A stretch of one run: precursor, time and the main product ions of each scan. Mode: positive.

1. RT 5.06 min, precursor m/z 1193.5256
85.027 <0.022>, 129.054 <0.032>, 147.064 <0.043>, 271.240 <0.041>, 293.120 <0.026>, 389.038 <0.023>, 405.101 <0.042>, 407.114 <0.049>, 449.089 <0.177>, 450.093 <0.027>, 451.106 <0.428>, 452.109 <0.057>, 467.069 <0.062>, 765.405 <0.133>, 766.407 <0.041>, 767.418 <0.064>, 768.430 <0.025>, 783.419 <0.044>, 1047.463 <0.044>, 1149.532 <0.056>, 1150.542 <0.038>, 1193.526 <1.000>

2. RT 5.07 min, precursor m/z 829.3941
120.079 <0.048>, 137.069 <0.028>, 146.058 <0.083>, 250.154 <1.000>, 251.158 <0.130>, 252.160 <0.026>, 293.127 <0.101>, 310.191 <0.109>, 311.195 <0.031>, 312.205 <0.031>, 338.186 <0.147>, 339.189 <0.058>, 356.196 <0.157>, 357.201 <0.031>, 363.087 <0.036>, 365.106 <0.039>, 446.210 <0.024>, 474.200 <0.057>, 475.204 <0.039>, 667.328 <0.029>, 723.353 <0.054>, 829.392 <0.396>

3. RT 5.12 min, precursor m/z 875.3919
121.100 <0.115>, 127.037 <0.129>, 145.048 <0.182>, 149.130 <0.240>, 159.115 <0.118>, 161.132 <0.113>, 163.147 <0.118>, 175.147 <0.109>, 187.145 <0.159>, 189.163 <0.177>, 190.166 <0.112>, 203.180 <0.115>, 229.194 <0.106>, 255.209 <0.111>, 257.223 <0.236>, 267.210 <0.169>, 285.222 <0.394>, 411.249 <0.117>, 429.266 <0.152>, 447.272 <1.000>, 448.278 <0.260>, 451.105 <0.150>

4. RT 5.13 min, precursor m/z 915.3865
343.221 <0.024>, 389.105 <0.057>, 405.100 <0.253>, 406.105 <0.039>, 407.116 <0.267>, 408.118 <0.045>, 433.093 <0.034>, 449.089 <0.260>, 450.094 <0.062>, 451.106 <0.684>, 452.109 <0.094>, 487.270 <0.050>, 489.280 <0.023>, 505.280 <0.045>, 709.342 <0.083>, 710.346 <0.026>, 753.332 <0.257>, 754.334 <0.108>, 755.342 <0.025>, 871.399 <0.120>, 872.397 <0.052>, 915.386 <1.000>

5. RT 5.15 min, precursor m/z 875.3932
121.100 <0.254>, 127.037 <0.186>, 145.046 <0.181>, 149.132 <0.233>, 159.114 <0.144>, 161.131 <0.201>, 163.148 <0.152>, 187.146 <0.140>, 189.163 <0.387>, 203.180 <0.213>, 227.177 <0.137>, 231.048 <0.191>, 249.059 <0.243>, 257.227 <0.333>, 267.210 <0.178>, 285.220 <0.651>, 286.221 <0.146>, 303.231 <0.175>, 393.235 <0.137>, 429.263 <0.321>, 447.274 <1.000>, 448.278 <0.340>

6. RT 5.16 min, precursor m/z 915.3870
121.100 <0.026>, 145.049 <0.049>, 177.052 <0.074>, 305.103 <0.037>, 365.110 <0.029>, 389.103 <0.041>, 405.100 <0.272>, 406.104 <0.040>, 407.115 <0.266>, 408.120 <0.048>, 449.090 <0.271>, 450.094 <0.045>, 451.106 <0.567>, 452.107 <0.118>, 487.269 <0.053>, 505.273 <0.074>, 709.344 <0.049>, 753.333 <0.138>, 754.336 <0.060>, 871.399 <0.126>, 872.400 <0.052>, 915.385 <1.000>

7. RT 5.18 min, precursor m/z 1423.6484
111.043 <0.029>, 129.052 <0.027>, 145.026 <0.037>, 177.053 <1.000>, 178.056 <0.133>, 237.072 <0.032>, 239.090 <0.030>, 271.242 <0.031>, 273.096 <0.025>, 287.090 <0.074>, 288.092 <0.032>, 305.101 <0.344>, 306.105 <0.057>, 323.112 <0.551>, 324.116 <0.085>, 325.115 <0.036>, 469.171 <0.022>, 485.165 <0.420>, 486.169 <0.093>, 487.171 <0.024>, 631.223 <0.074>, 915.396 <0.027>

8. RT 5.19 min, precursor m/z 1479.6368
111.043 <0.043>, 147.043 <1.000>, 148.046 <0.102>, 201.053 <0.033>, 213.089 <0.028>, 237.077 <0.031>, 239.088 <0.054>, 257.079 <0.098>, 273.095 <0.029>, 275.091 <0.842>, 276.094 <0.138>, 293.101 <0.478>, 294.104 <0.073>, 309.098 <0.039>, 403.138 <0.055>, 419.132 <0.081>, 437.144 <0.023>, 439.158 <0.024>, 455.155 <0.547>, 456.158 <0.126>, 601.212 <0.135>, 602.216 <0.048>

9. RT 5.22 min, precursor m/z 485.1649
85.028 <0.025>, 100.075 <0.051>, 109.028 <0.027>, 117.032 <0.078>, 123.039 <0.046>, 125.019 <0.018>, 127.038 <0.039>, 137.057 <0.034>, 139.070 <0.018>, 145.027 <0.306>, 146.028 <0.037>, 149.058 <0.047>, 165.088 <0.027>, 177.053 <1.000>, 178.056 <0.174>, 179.062 <0.025>, 209.077 <0.028>, 223.091 <0.024>, 237.110 <0.019>, 265.101 <0.018>, 283.119 <0.026>, 305.101 <0.021>

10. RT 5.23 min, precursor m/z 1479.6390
111.042 <0.067>, 145.046 <0.031>, 147.042 <1.000>, 148.046 <0.118>, 237.075 <0.031>, 239.090 <0.083>, 255.084 <0.040>, 257.081 <0.076>, 271.241 <0.034>, 275.091 <0.502>, 276.091 <0.086>, 293.101 <0.725>, 294.104 <0.134>, 309.097 <0.035>, 403.135 <0.045>, 419.135 <0.078>, 437.149 <0.032>, 439.158 <0.046>, 455.154 <0.500>, 456.154 <0.118>, 601.214 <0.119>, 602.219 <0.049>

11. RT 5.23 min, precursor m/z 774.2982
137.057 <0.128>, 145.029 <0.104>, 145.047 <0.205>, 147.115 <0.136>, 177.053 <1.000>, 178.055 <0.144>, 197.079 <0.109>, 209.080 <0.132>, 243.102 <0.116>, 261.028 <0.438>, 279.038 <0.554>, 305.101 <0.274>, 321.050 <0.338>, 323.113 <0.103>, 325.114 <0.108>, 335.067 <0.117>, 389.040 <0.199>, 467.070 <0.217>, 490.251 <0.102>, 583.135 <0.104>, 601.150 <0.136>, 685.169 <0.183>

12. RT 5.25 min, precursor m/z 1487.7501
111.043 <0.216>, 177.052 <0.664>, 187.147 <0.418>, 201.161 <0.265>, 203.179 <0.285>, 225.075 <0.298>, 243.085 <0.306>, 271.204 <0.206>, 281.190 <0.460>, 297.182 <0.327>, 299.198 <0.756>, 305.100 <0.252>, 317.212 <0.218>, 323.110 <0.477>, 391.226 <0.302>, 409.236 <0.527>, 427.248 <0.724>, 445.256 <1.000>, 446.261 <0.265>, 463.268 <0.397>, 464.272 <0.222>, 625.320 <0.273>

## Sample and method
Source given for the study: food metagenome
Instrument: maXis
This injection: material: not entered; method: C18 reverse phase UHPLC, ESI positive, Bruker maXis impact HD
Title: GFOP - Food - Beverage - Data set 1
MassIVE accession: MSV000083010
